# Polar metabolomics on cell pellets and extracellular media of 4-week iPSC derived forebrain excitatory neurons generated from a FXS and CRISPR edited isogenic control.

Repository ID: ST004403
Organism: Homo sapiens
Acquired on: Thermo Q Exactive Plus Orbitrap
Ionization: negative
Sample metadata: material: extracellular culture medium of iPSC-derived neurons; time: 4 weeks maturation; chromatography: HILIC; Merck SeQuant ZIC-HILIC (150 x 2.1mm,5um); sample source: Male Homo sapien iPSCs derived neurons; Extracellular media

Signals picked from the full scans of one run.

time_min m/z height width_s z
9.17 162.066 1.1e6 56 -
9.25 145.013 4.8e5 9 -
9.27 106.040 1.6e7 4 -
9.27 131.035 1.6e6 6 -
9.29 237.091 1.4e6 3 1
9.37 106.040 1.8e7 10 -
9.37 132.056 4.4e6 38 -
9.37 131.035 2.3e6 6 -
9.37 89.023 2.1e6 168 -
9.37 92.024 1.9e6 51 -
9.37 133.051 1.7e6 56 -
9.37 175.062 1.4e6 49 1
9.37 108.019 1.1e6 51 -
9.37 110.035 1.0e6 56 -
9.37 93.008 9.8e5 53 -
9.37 149.046 8.8e5 51 -
9.37 173.046 8.6e5 20 -
9.37 202.073 7.8e5 56 -
9.37 119.024 7.5e5 49 -
9.37 190.073 5.8e5 56 -
9.37 152.046 5.8e5 51 -
9.37 201.078 5.7e5 56 -
9.37 138.030 5.2e5 51 -
9.37 158.046 5.0e5 56 -
9.37 161.082 4.6e5 56 -
9.37 228.089 4.6e5 23 1
9.37 120.019 4.5e5 43 -
9.37 123.019 4.4e5 56 -
9.37 196.062 4.3e5 49 -
9.37 117.020 4.2e5 7 -
9.37 135.030 4.1e5 51 -
9.39 130.040 1.8e6 36 1
9.39 90.008 1.2e6 55 -
9.39 101.023 8.7e5 33 -
9.39 116.024 7.0e5 40 -
9.39 85.028 5.5e5 19 -
9.39 89.013 4.4e5 19 -
9.41 193.035 5.3e7 23 1
9.41 409.060 5.9e6 24 -
9.41 113.023 3.4e6 23 1
9.41 387.079 1.4e6 16 1
9.41 175.024 1.3e6 25 -
9.41 103.002 1.0e6 23 -
9.41 163.024 5.5e5 23 -
9.41 603.091 5.4e5 19 1
9.44 395.064 6.3e6 15 1
9.44 394.068 1.6e6 15 -
9.44 410.064 7.9e5 24 1
9.46 72.992 5.1e5 32 -
9.47 625.086 7.5e5 20 -
9.47 374.987 7.0e5 19 1
9.49 297.009 7.3e5 25 1
9.53 95.024 1.0e6 56 -
9.56 106.040 1.6e7 19 -
9.56 107.035 8.7e6 53 1
9.56 122.035 2.3e6 51 1
9.56 131.035 2.1e6 25 -
9.56 134.035 2.0e6 51 -
9.56 186.078 1.1e6 56 1
9.56 187.062 8.6e5 56 -
9.56 144.056 7.9e5 56 -
9.56 216.089 5.8e5 51 -
9.56 184.062 5.4e5 51 -
9.56 164.046 5.2e5 51 -
9.56 188.057 4.8e5 51 -
9.56 150.030 4.6e5 43 -
9.56 166.061 4.6e5 51 -
9.56 139.050 4.5e5 55 -
9.56 117.020 4.4e5 13 -
9.58 133.013 2.2e6 17 1
9.63 179.056 1.1e6 13 1
9.75 172.957 1.6e6 61 -
9.75 154.946 5.4e5 59 -
9.82 237.091 5.9e5 3 1
9.89 96.968 1.1e6 61 -
9.89 281.108 5.6e5 30 -
9.92 154.061 1.6e6 57 -
9.94 91.029 2.1e6 28 -
9.94 136.051 1.5e6 42 -
10.02 263.098 4.3e5 28 -
10.09 78.958 5.5e5 32 -
10.23 106.040 9.5e6 9 -
10.26 440.133 4.8e5 12 1
10.31 78.958 5.1e5 29 -
10.33 220.101 5.8e5 62 -
10.62 88.987 5.6e5 12 -
10.67 96.959 1.0e7 4 -
10.67 254.991 4.5e6 7 1
10.67 332.969 7.4e5 4 1
10.69 91.029 2.5e6 38 -
10.69 136.051 1.5e6 26 -
10.69 118.941 6.0e5 20 -
10.69 138.970 4.5e5 20 -
10.70 352.959 7.8e5 10 1
10.72 119.024 5.7e5 33 -
10.76 96.959 4.9e7 7 1
10.76 132.056 3.6e6 28 -
10.76 83.024 2.9e6 52 1
10.76 216.909 2.7e6 13 -
10.79 194.927 1.1e7 10 -
